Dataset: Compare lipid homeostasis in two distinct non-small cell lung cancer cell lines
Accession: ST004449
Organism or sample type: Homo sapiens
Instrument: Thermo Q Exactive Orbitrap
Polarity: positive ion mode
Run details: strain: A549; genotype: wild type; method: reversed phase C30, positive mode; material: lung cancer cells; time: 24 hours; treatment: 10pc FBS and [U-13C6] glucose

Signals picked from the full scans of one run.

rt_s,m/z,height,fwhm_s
1026,831.561,2.6e5,7
1026,693.686,2.6e5,33
1027,407.283,8.3e5,171
1027,762.575,3.0e5,8
1028,765.585,4.6e5,12
1028,733.583,4.5e5,8
1028,763.578,3.3e5,11
1029,737.596,3.0e5,5
1030,813.594,1.2e6,10
1030,773.580,7.3e5,13
1030,726.653,6.5e5,9
1030,799.738,6.3e5,19
1030,761.569,6.0e5,15
1030,387.345,3.9e5,11
1030,735.592,3.8e5,7
1030,609.592,3.8e5,5
1030,773.692,3.2e5,5
1030,793.548,2.5e5,7
1031,724.646,8.7e5,8
1031,1407.145,6.3e5,7
1031,246.981,2.2e5,14
1032,773.725,1.0e6,10
1032,812.588,8.2e5,12
1032,727.656,7.3e5,9
1032,741.530,6.6e5,12
1032,770.570,5.8e5,20
1032,403.368,5.7e5,8
1032,401.352,4.7e5,18
1032,649.651,4.3e5,11
1032,1392.225,4.2e5,6
1032,772.691,6.1e5,14
1032,858.601,5.8e5,12
1032,664.454,4.4e5,4
1033,300.890,2.1e5,8
1034,760.722,7.6e5,10
1034,1406.143,6.1e5,7
1034,463.332,5.7e5,5
1034,739.746,5.4e5,15
1035,860.687,5.1e5,12
1035,859.606,4.2e5,5
1036,733.628,8.4e5,7
1036,775.740,7.7e5,11
1036,1351.276,3.4e5,11
1036,646.632,2.8e5,7
1036,724.729,1.1e6,12
1037,738.746,9.9e5,11
1037,859.683,9.3e5,12
1037,728.520,5.3e5,6
1038,738.646,7.6e5,7
1038,764.560,6.8e5,8
1038,382.316,2.8e5,10
1040,781.581,3.2e5,6
1040,610.595,2.9e5,15
1041,754.536,1.2e6,17
1041,779.573,7.8e5,7
1041,774.555,7.8e5,7
1041,773.549,7.1e5,5
1041,771.545,5.6e5,5
1042,1481.155,5.2e5,18
1042,645.628,4.7e5,18
1042,1472.125,3.9e5,15
1043,756.698,8.5e5,15
1043,609.592,7.3e5,12
1043,1467.108,6.5e5,16
1043,1486.175,4.6e5,6
1043,1474.134,4.5e5,18
1043,436.342,2.9e5,14
1043,1489.183,2.6e5,7
1043,631.548,2.4e5,7
1043,773.520,2.3e5,9
1045,776.714,3.4e5,24
1045,362.225,2.1e5,14
1046,801.632,7.3e5,8
1046,1480.153,7.1e5,8
1046,1526.158,6.9e5,7
1046,1475.138,6.6e5,8
1046,1517.126,6.3e5,8
1046,1514.115,6.1e5,6
1046,1477.145,5.6e5,16
1046,807.562,5.2e5,8
1046,654.544,4.4e5,8
1046,691.671,3.8e5,10
1046,712.643,3.2e5,19
1046,1534.185,3.0e5,11
1046,651.534,2.7e5,7
1046,547.400,2.4e5,7
1046,498.471,2.1e5,10
1046,1543.139,7.0e5,12
1046,1505.166,5.4e5,15
1046,1470.118,5.1e5,8
1046,1546.151,4.6e5,15
1046,690.640,1.9e5,7
1047,1520.137,6.2e5,6
1047,1528.166,5.4e5,15
1047,1530.171,4.3e5,8
1047,1548.159,4.0e5,18
1047,297.242,2.1e5,3
1048,711.639,7.0e5,12
1048,804.551,6.3e5,8
1048,1550.166,5.5e5,7
